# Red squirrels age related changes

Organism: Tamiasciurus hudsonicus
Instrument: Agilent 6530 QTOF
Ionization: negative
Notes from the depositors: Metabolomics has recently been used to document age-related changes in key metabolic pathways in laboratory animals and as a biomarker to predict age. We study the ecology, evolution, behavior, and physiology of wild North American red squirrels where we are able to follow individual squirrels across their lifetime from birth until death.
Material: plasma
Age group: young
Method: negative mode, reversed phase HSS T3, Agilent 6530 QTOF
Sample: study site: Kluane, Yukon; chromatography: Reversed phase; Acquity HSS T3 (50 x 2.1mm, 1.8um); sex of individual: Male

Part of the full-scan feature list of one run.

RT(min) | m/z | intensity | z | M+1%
24.90 | 745.561 | 1.5e3 | - | -
24.91 | 796.548 | 1.1e4 | 1 | 39
24.91 | 515.288 | 4.6e3 | 1 | 36
24.92 | 754.542 | 3.7e3 | 1 | 49
24.92 | 837.643 | 1.7e3 | - | -
24.93 | 435.346 | 9.2e3 | 1 | 27
24.93 | 496.286 | 7.2e3 | - | -
24.93 | 497.297 | 2.8e3 | - | -
24.93 | 890.528 | 2.4e3 | 1 | 62
24.94 | 784.515 | 2.0e3 | 1 | 32
24.94 | 798.551 | 1.9e3 | - | -
24.95 | 862.545 | 2.5e3 | - | -
24.95 | 940.547 | 2.2e3 | 1 | 53
24.95 | 540.312 | 1.9e3 | - | -
24.95 | 159.948 | 1.7e3 | - | -
24.95 | 171.946 | 1.5e3 | - | -
24.95 | 777.605 | 1.5e3 | - | -
24.98 | 173.928 | 9.2e3 | - | -
24.98 | 906.585 | 3.4e3 | 1 | 55
24.98 | 802.566 | 1.6e3 | - | -
24.99 | 129.936 | 7.6e3 | - | -
24.99 | 868.565 | 3.9e3 | 1 | 53
24.99 | 946.581 | 3.8e3 | 1 | 56
24.99 | 362.947 | 1.9e3 | 1 | 36
24.99 | 119.909 | 1.7e3 | - | -
24.99 | 203.973 | 1.5e3 | - | -
25.00 | 231.931 | 2.3e3 | - | -
25.00 | 858.533 | 2.3e3 | 1 | 51
25.00 | 163.897 | 2.2e3 | - | -
25.00 | 818.581 | 1.9e3 | 1 | 56
25.00 | 836.575 | 1.5e3 | 1 | 56
25.00 | 836.580 | 1.5e3 | 1 | 56
25.00 | 159.945 | 1.5e3 | - | -
25.01 | 842.593 | 4.4e3 | 1 | 49
25.01 | 789.610 | 3.4e3 | - | -
25.01 | 147.927 | 1.9e3 | - | -
25.02 | 898.579 | 8.9e3 | 1 | 56
25.02 | 814.597 | 7.5e3 | 1 | 55
25.02 | 672.578 | 2.9e3 | 1 | 48
25.03 | 823.565 | 2.8e3 | 1 | 50
25.04 | 712.529 | 6.7e3 | 1 | 45
25.04 | 778.542 | 4.2e3 | - | -
25.05 | 659.490 | 3.3e3 | 1 | 42
25.05 | 754.542 | 5.3e3 | 1 | 48
25.05 | 903.598 | 2.9e3 | 1 | 62
25.05 | 922.579 | 2.5e3 | 1 | 60
25.06 | 774.545 | 5.5e3 | 1 | 59
25.06 | 810.533 | 1.8e3 | 1 | 52
25.07 | 844.564 | 8.7e3 | 1 | 55
25.11 | 752.637 | 2.1e3 | 1 | 42
25.12 | 763.544 | 1.7e3 | - | -
25.13 | 762.543 | 3.1e3 | 1 | 40
25.14 | 816.557 | 1.7e3 | 1 | 59
25.15 | 712.529 | 9.2e3 | 1 | 44
25.19 | 842.466 | 2.9e3 | 1 | 67
25.20 | 780.557 | 2.3e3 | 1 | 66
25.20 | 834.562 | 1.5e3 | - | -
25.20 | 774.544 | 9.8e3 | 1 | 61
25.20 | 600.513 | 9.5e3 | 1 | 45
25.21 | 810.529 | 3.7e3 | 1 | 52
25.22 | 916.541 | 3.1e3 | 1 | 62
25.23 | 880.609 | 9.0e3 | 1 | 53
25.23 | 642.568 | 1.9e3 | 1 | 48
25.24 | 880.606 | 8.8e3 | 1 | 54
25.24 | 764.575 | 2.5e3 | 1 | 52
25.24 | 134.864 | 1.5e3 | - | -
25.25 | 792.556 | 9.5e3 | 1 | 53
25.25 | 888.563 | 3.9e3 | 1 | 41
25.25 | 415.226 | 3.0e3 | - | -
25.25 | 738.540 | 3.5e3 | 1 | 44
25.25 | 325.184 | 3.3e3 | 1 | 28
25.25 | 966.564 | 2.3e3 | 1 | 57
25.26 | 756.555 | 3.1e3 | 1 | 47
25.26 | 812.578 | 1.6e3 | 1 | 38
25.26 | 171.944 | 1.6e3 | - | -
25.26 | 788.579 | 1.5e3 | 1 | 70
25.28 | 887.569 | 5.4e3 | - | -
25.28 | 770.568 | 4.8e3 | 1 | 42
25.29 | 700.530 | 8.5e3 | 1 | 44
25.30 | 173.930 | 1.1e4 | - | -
25.30 | 730.540 | 6.3e3 | 1 | 48
25.30 | 886.577 | 5.3e3 | - | -
25.30 | 808.565 | 4.2e3 | 1 | 50
25.30 | 714.544 | 4.7e3 | 1 | 52
25.30 | 802.587 | 2.2e3 | 1 | 51
25.33 | 864.612 | 2.3e3 | 1 | 56
25.34 | 231.931 | 2.7e3 | - | -
25.34 | 203.972 | 2.4e3 | - | -
25.34 | 348.949 | 1.6e3 | - | -
25.34 | 926.595 | 1.5e3 | - | -
25.35 | 597.305 | 3.2e3 | 1 | 35
25.35 | 362.946 | 2.8e3 | 1 | 33
25.35 | 814.595 | 1.7e3 | 1 | 63
25.35 | 348.955 | 1.7e3 | - | -
25.35 | 802.572 | 1.6e3 | - | -
25.35 | 862.596 | 3.1e3 | 1 | 54
25.35 | 102.945 | 1.6e3 | - | -
25.35 | 688.567 | 1.5e3 | 1 | 52
25.36 | 134.893 | 2.9e3 | - | -
25.36 | 698.594 | 2.7e3 | 1 | 45
25.36 | 688.562 | 2.1e3 | 1 | 38
25.36 | 121.905 | 1.8e3 | - | -
25.36 | 164.918 | 1.5e3 | - | -
25.37 | 868.609 | 1.8e3 | 1 | 53
25.38 | 842.541 | 2.7e3 | 1 | 58
25.38 | 136.893 | 1.6e3 | - | -
25.38 | 381.375 | 1.5e3 | - | -
25.39 | 992.581 | 3.1e3 | 1 | 52
25.40 | 780.566 | 2.4e3 | 1 | 60
25.40 | 833.523 | 2.0e3 | - | -
25.40 | 715.574 | 2.2e3 | 1 | 52
25.40 | 986.561 | 1.5e3 | 1 | 43
25.41 | 685.508 | 2.5e3 | - | -
25.41 | 914.570 | 2.3e3 | 1 | 63
25.41 | 675.478 | 1.8e3 | 1 | 39
25.42 | 846.581 | 1.1e4 | 1 | 51
25.42 | 509.288 | 2.9e3 | 1 | 36
25.42 | 159.948 | 2.3e3 | - | -
25.43 | 942.554 | 2.7e3 | 1 | 79
25.43 | 117.930 | 2.1e3 | - | -
25.44 | 702.544 | 6.1e3 | 1 | 41
25.44 | 871.601 | 2.8e3 | 1 | 58
25.45 | 762.543 | 1.7e3 | - | -
25.45 | 636.557 | 5.5e3 | 1 | 44
25.45 | 870.581 | 3.0e3 | - | -
25.45 | 872.591 | 2.2e3 | 1 | 46
25.45 | 102.934 | 1.6e3 | - | -
25.45 | 861.559 | 1.5e3 | - | -
25.46 | 838.597 | 6.2e3 | 1 | 56
25.46 | 948.594 | 3.4e3 | 1 | 62
25.46 | 626.527 | 2.1e3 | 1 | 56
25.48 | 651.476 | 8.6e3 | - | -
25.48 | 661.504 | 5.8e3 | 1 | 48
25.50 | 850.476 | 1.7e3 | 1 | 81
25.50 | 818.535 | 6.7e3 | 1 | 45
25.50 | 652.479 | 3.4e3 | - | -
25.50 | 653.476 | 3.4e3 | 1 | 40
25.50 | 886.531 | 1.5e3 | - | -
25.51 | 602.527 | 1.7e3 | 1 | 42
25.51 | 820.557 | 1.6e3 | - | -
25.53 | 868.607 | 4.7e3 | 1 | 58
25.53 | 612.557 | 2.3e3 | 1 | 52
25.53 | 780.556 | 1.7e3 | - | -
25.54 | 173.957 | 4.1e3 | - | -
25.54 | 804.589 | 1.5e3 | - | -
25.54 | 724.611 | 1.5e3 | 1 | 53
25.55 | 874.579 | 4.1e3 | 1 | 53
25.55 | 796.560 | 3.0e3 | 1 | 59
25.55 | 864.597 | 1.8e3 | 1 | 64
25.55 | 814.599 | 3.3e3 | 1 | 51
25.56 | 776.561 | 8.3e3 | 1 | 47
25.56 | 155.866 | 1.6e3 | - | -
25.58 | 742.531 | 1.1e4 | 1 | 52
25.58 | 784.509 | 1.8e3 | 1 | 43
25.58 | 714.583 | 1.6e3 | 1 | 44
25.59 | 794.534 | 8.1e3 | 1 | 50
25.59 | 834.576 | 4.4e3 | 1 | 52
25.59 | 862.527 | 2.3e3 | - | -
25.59 | 826.476 | 2.1e3 | - | -
25.59 | 676.566 | 1.5e3 | - | -
25.60 | 912.593 | 6.0e3 | 1 | 56
25.60 | 930.543 | 2.3e3 | 1 | 48
25.60 | 173.929 | 8.3e3 | - | -
25.60 | 756.556 | 2.5e3 | 1 | 52
25.60 | 980.579 | 1.8e3 | 1 | 55
25.60 | 902.563 | 1.7e3 | 1 | 57
25.60 | 884.601 | 1.7e3 | - | -
25.61 | 883.616 | 1.5e3 | - | -
25.63 | 119.908 | 5.8e3 | - | -
25.63 | 165.895 | 2.8e3 | - | -
25.63 | 926.587 | 1.5e3 | - | -
25.64 | 163.897 | 7.1e3 | - | -
25.64 | 848.583 | 2.2e3 | - | -
25.64 | 207.924 | 1.7e3 | - | -
25.64 | 859.573 | 1.5e3 | - | -
25.65 | 153.868 | 2.1e3 | - | -
25.65 | 908.600 | 3.6e3 | 1 | 58
25.65 | 898.579 | 1.9e3 | - | -
25.66 | 614.528 | 5.3e3 | 1 | 46
25.66 | 218.955 | 3.0e3 | - | -
25.68 | 624.557 | 9.1e3 | 1 | 44
25.68 | 820.554 | 3.4e3 | 1 | 47
25.68 | 968.581 | 3.3e3 | 1 | 51
25.68 | 829.638 | 2.2e3 | - | -
25.69 | 901.597 | 7.4e3 | 1 | 38
25.69 | 661.505 | 2.9e3 | 1 | 45
25.69 | 768.554 | 2.4e3 | - | -
25.70 | 129.936 | 1.0e4 | - | -
25.70 | 147.927 | 2.4e3 | - | -
25.70 | 132.938 | 2.3e3 | - | -
25.70 | 788.561 | 1.6e3 | 1 | 45
25.70 | 904.542 | 1.5e3 | - | -
25.73 | 918.553 | 4.7e3 | 1 | 65
25.73 | 883.620 | 1.5e3 | - | -
25.74 | 816.612 | 9.6e3 | 1 | 55
25.74 | 714.543 | 3.3e3 | 1 | 48
25.75 | 794.570 | 2.5e3 | 1 | 54
25.75 | 859.532 | 1.7e3 | - | -
25.75 | 844.489 | 1.7e3 | 1 | 81
25.78 | 828.488 | 3.5e3 | 1 | 64
25.78 | 812.542 | 2.4e3 | 1 | 52
25.80 | 796.548 | 6.2e3 | 1 | 47
25.80 | 962.563 | 1.8e3 | 1 | 48
25.81 | 968.580 | 4.0e3 | 1 | 58
25.81 | 786.519 | 1.5e3 | 1 | 30
25.83 | 855.659 | 7.8e3 | 1 | 57
25.83 | 890.565 | 3.4e3 | 1 | 52
25.83 | 102.934 | 2.2e3 | - | -
25.83 | 923.647 | 2.0e3 | 1 | 62
25.83 | 102.953 | 1.6e3 | - | -
25.84 | 958.551 | 1.8e3 | 1 | 48
25.85 | 830.594 | 2.4e3 | - | -
25.85 | 845.626 | 1.9e3 | - | -
25.85 | 348.948 | 1.5e3 | 1 | 35
25.86 | 778.574 | 2.3e3 | 1 | 43
25.87 | 173.958 | 4.4e3 | - | -
25.87 | 164.918 | 1.6e3 | - | -
25.88 | 864.604 | 1.8e3 | 1 | 64
25.91 | 568.345 | 2.4e3 | 1 | 49
25.91 | 807.612 | 1.5e3 | 1 | 46
25.92 | 395.389 | 6.2e3 | 1 | 28
25.92 | 776.559 | 4.8e3 | 1 | 51
25.92 | 770.571 | 2.1e3 | 1 | 53
25.94 | 817.642 | 5.2e3 | 1 | 49
25.94 | 885.620 | 1.8e3 | 1 | 55
25.95 | 627.476 | 5.9e3 | 1 | 40
25.95 | 700.609 | 1.7e3 | - | -
25.95 | 348.949 | 1.6e3 | - | -
25.95 | 870.623 | 1.5e3 | - | -
25.96 | 637.505 | 1.7e3 | 1 | 37
25.97 | 834.595 | 1.5e3 | - | -
25.98 | 945.572 | 1.6e3 | 1 | 46
25.99 | 362.946 | 3.0e3 | - | -
25.99 | 231.931 | 2.5e3 | - | -
26.00 | 926.610 | 8.5e3 | 1 | 55
26.00 | 848.595 | 5.7e3 | 1 | 52
26.00 | 994.597 | 3.2e3 | 1 | 59
26.00 | 916.581 | 2.6e3 | 1 | 65
26.00 | 984.567 | 1.7e3 | - | -
26.00 | 242.943 | 1.6e3 | - | -
26.00 | 944.570 | 2.4e3 | - | -
26.02 | 882.625 | 3.3e3 | 1 | 60
26.02 | 201.889 | 1.6e3 | - | -
26.04 | 197.808 | 1.7e3 | - | -
26.05 | 786.554 | 2.1e3 | 1 | 68
26.05 | 192.928 | 1.9e3 | - | -
26.05 | 352.917 | 1.7e3 | - | -
26.06 | 690.580 | 2.6e3 | 1 | 48
26.07 | 207.923 | 2.5e3 | - | -
26.07 | 677.492 | 2.3e3 | 1 | 51
26.08 | 843.654 | 2.3e3 | 1 | 61
26.08 | 138.895 | 1.4e3 | - | -
26.09 | 846.624 | 1.5e3 | 1 | 60
26.10 | 102.933 | 2.7e3 | - | -
26.10 | 164.922 | 1.7e3 | - | -
26.11 | 660.570 | 8.4e3 | 1 | 41
26.11 | 670.599 | 5.1e3 | 1 | 48
26.11 | 914.595 | 1.6e3 | - | -
26.12 | 754.571 | 3.0e3 | 1 | 48
26.12 | 818.628 | 1.6e3 | 1 | 64
26.15 | 778.575 | 3.3e3 | 1 | 53
26.20 | 655.493 | 8.1e3 | - | -
26.20 | 465.305 | 7.9e3 | - | -
26.20 | 101.024 | 2.5e3 | - | -
26.20 | 717.440 | 1.8e3 | 1 | 54
26.21 | 663.522 | 7.4e3 | 1 | 42
26.22 | 656.495 | 3.4e3 | 1 | 27
26.23 | 812.571 | 2.1e3 | 1 | 53
26.25 | 792.611 | 2.3e3 | - | -
26.25 | 843.657 | 2.4e3 | - | -
26.26 | 786.527 | 1.5e3 | 1 | 58
26.27 | 796.553 | 3.5e3 | 1 | 52
26.27 | 914.607 | 2.1e3 | 1 | 61
26.28 | 846.624 | 6.3e3 | 1 | 55
26.28 | 884.633 | 2.7e3 | 1 | 57
26.28 | 844.656 | 1.7e3 | - | -
26.28 | 836.593 | 1.6e3 | 1 | 54
26.28 | 864.540 | 1.5e3 | 1 | 62
26.29 | 102.933 | 3.0e3 | - | -
26.29 | 782.563 | 2.6e3 | 1 | 64
26.29 | 102.953 | 2.1e3 | - | -
26.36 | 466.308 | 2.8e3 | - | -
26.36 | 115.954 | 1.6e3 | - | -
26.38 | 230.871 | 2.1e3 | - | -
26.39 | 164.920 | 1.6e3 | - | -
26.40 | 200.858 | 2.1e3 | - | -
26.41 | 859.537 | 1.9e3 | - | -
26.42 | 289.918 | 2.1e3 | - | -
26.43 | 102.938 | 3.7e3 | - | -
26.47 | 818.627 | 7.1e3 | 1 | 56
26.48 | 899.646 | 7.0e3 | 1 | 52
26.48 | 967.633 | 2.7e3 | 1 | 59
26.48 | 886.615 | 2.3e3 | - | -
26.48 | 808.600 | 1.6e3 | 1 | 57
26.49 | 917.603 | 2.4e3 | 1 | 63
26.49 | 889.616 | 2.4e3 | 1 | 60
26.49 | 788.533 | 2.0e3 | 1 | 41
26.50 | 821.631 | 4.7e3 | 1 | 50
26.50 | 866.552 | 1.7e3 | 1 | 59
26.50 | 957.604 | 1.5e3 | - | -
26.51 | 798.563 | 4.2e3 | 1 | 48
26.53 | 780.587 | 1.5e3 | 1 | 53
26.54 | 887.580 | 1.4e3 | - | -
26.55 | 289.919 | 1.8e3 | 1 | 29
26.55 | 303.898 | 1.6e3 | - | -
26.56 | 102.933 | 3.1e3 | - | -
26.56 | 750.536 | 2.8e3 | 1 | 56
26.56 | 654.561 | 2.7e3 | 1 | 48
26.56 | 102.953 | 2.1e3 | - | -
26.58 | 203.972 | 2.0e3 | - | -
26.59 | 834.625 | 3.9e3 | 1 | 53
26.59 | 159.948 | 1.9e3 | - | -
26.61 | 173.958 | 4.0e3 | - | -
26.61 | 916.633 | 1.6e3 | - | -
26.62 | 173.926 | 6.4e3 | - | -
26.62 | 847.646 | 5.8e3 | 1 | 53
26.62 | 630.560 | 5.3e3 | 1 | 40
26.62 | 703.510 | 2.1e3 | - | -
26.62 | 983.619 | 1.7e3 | 1 | 53
26.63 | 640.589 | 2.7e3 | 1 | 42
26.63 | 943.621 | 2.6e3 | 1 | 78
26.63 | 917.627 | 1.5e3 | - | -
26.64 | 925.663 | 7.6e3 | 1 | 56
26.64 | 915.634 | 2.8e3 | - | -
26.65 | 726.535 | 5.0e3 | 1 | 56
26.65 | 993.650 | 3.1e3 | 1 | 55
26.68 | 800.571 | 2.1e3 | 1 | 61
26.69 | 971.661 | 7.3e3 | 1 | 69
26.69 | 754.574 | 1.5e3 | 1 | 56
26.71 | 768.565 | 3.6e3 | 1 | 44
26.72 | 872.637 | 2.3e3 | 1 | 55
26.72 | 776.551 | 1.6e3 | 1 | 55
26.77 | 639.522 | 1.5e3 | 1 | 53
26.78 | 629.493 | 7.4e3 | 1 | 37
26.81 | 928.627 | 2.1e3 | 1 | 60
26.82 | 230.869 | 1.9e3 | - | -
26.83 | 642.560 | 6.6e3 | 1 | 44
26.83 | 860.638 | 5.1e3 | 1 | 55
26.84 | 738.535 | 7.6e3 | 1 | 63
26.84 | 652.588 | 3.1e3 | 1 | 57
26.86 | 102.943 | 2.8e3 | - | -
26.86 | 644.560 | 2.7e3 | - | -
26.87 | 159.947 | 1.5e3 | - | -
26.90 | 173.929 | 4.8e3 | - | -
26.90 | 710.630 | 3.0e3 | 1 | 59
26.90 | 679.508 | 1.8e3 | 1 | 47
26.91 | 700.603 | 7.0e3 | 1 | 44
26.95 | 417.238 | 2.0e3 | 1 | 28
26.96 | 887.568 | 1.5e3 | - | -
26.97 | 756.592 | 1.8e3 | 1 | 57
26.97 | 259.872 | 1.5e3 | - | -
26.99 | 184.909 | 1.5e3 | - | -
27.00 | 183.856 | 1.5e3 | - | -
27.01 | 230.872 | 2.2e3 | - | -
27.04 | 102.953 | 2.8e3 | - | -
27.04 | 164.923 | 1.9e3 | - | -
27.07 | 719.457 | 2.0e3 | 1 | 57
27.10 | 780.376 | 1.5e3 | 1 | 45
27.11 | 665.537 | 6.1e3 | 1 | 44
27.16 | 913.664 | 3.7e3 | 1 | 54
27.16 | 981.649 | 1.9e3 | 1 | 62
27.17 | 903.633 | 1.5e3 | 1 | 72
27.18 | 845.675 | 1.0e4 | 1 | 54
27.18 | 173.928 | 5.2e3 | - | -
27.18 | 835.646 | 2.9e3 | 1 | 56
27.19 | 102.933 | 3.4e3 | - | -
27.20 | 138.895 | 1.7e3 | - | -
27.23 | 164.921 | 1.7e3 | - | -
27.27 | 102.941 | 2.9e3 | - | -
27.29 | 668.579 | 1.5e3 | - | -
27.30 | 764.549 | 1.7e3 | 1 | 65
27.30 | 249.844 | 1.5e3 | - | -
27.31 | 164.923 | 2.1e3 | - | -
27.32 | 423.421 | 1.6e3 | 1 | 45
27.34 | 910.655 | 2.1e3 | 1 | 74
27.35 | 740.549 | 1.6e3 | - | -
27.36 | 102.942 | 3.3e3 | - | -
27.40 | 814.587 | 1.7e3 | - | -
27.42 | 954.641 | 2.3e3 | 1 | 61
27.43 | 886.654 | 6.9e3 | 1 | 57
27.45 | 138.895 | 1.5e3 | - | -
27.46 | 782.576 | 2.0e3 | - | -
27.46 | 698.631 | 6.8e3 | 1 | 48
27.47 | 876.625 | 1.6e3 | - | -
27.50 | 188.903 | 1.6e3 | - | -
27.53 | 164.919 | 1.6e3 | - | -
27.58 | 750.556 | 2.0e3 | 1 | 62
27.59 | 102.953 | 2.6e3 | - | -
27.62 | 912.671 | 1.8e3 | 1 | 64
27.65 | 102.934 | 3.6e3 | - | -
27.75 | 230.871 | 2.4e3 | - | -
27.76 | 860.540 | 1.7e3 | - | -
27.77 | 683.595 | 6.5e3 | - | -
27.77 | 693.624 | 2.5e3 | 1 | 27
27.79 | 684.591 | 5.5e3 | 1 | 43
27.80 | 692.620 | 5.3e3 | - | -
27.80 | 183.856 | 1.6e3 | - | -
27.86 | 102.934 | 3.1e3 | 1 | 13
27.86 | 475.290 | 3.1e3 | - | -
27.87 | 102.953 | 2.6e3 | - | -
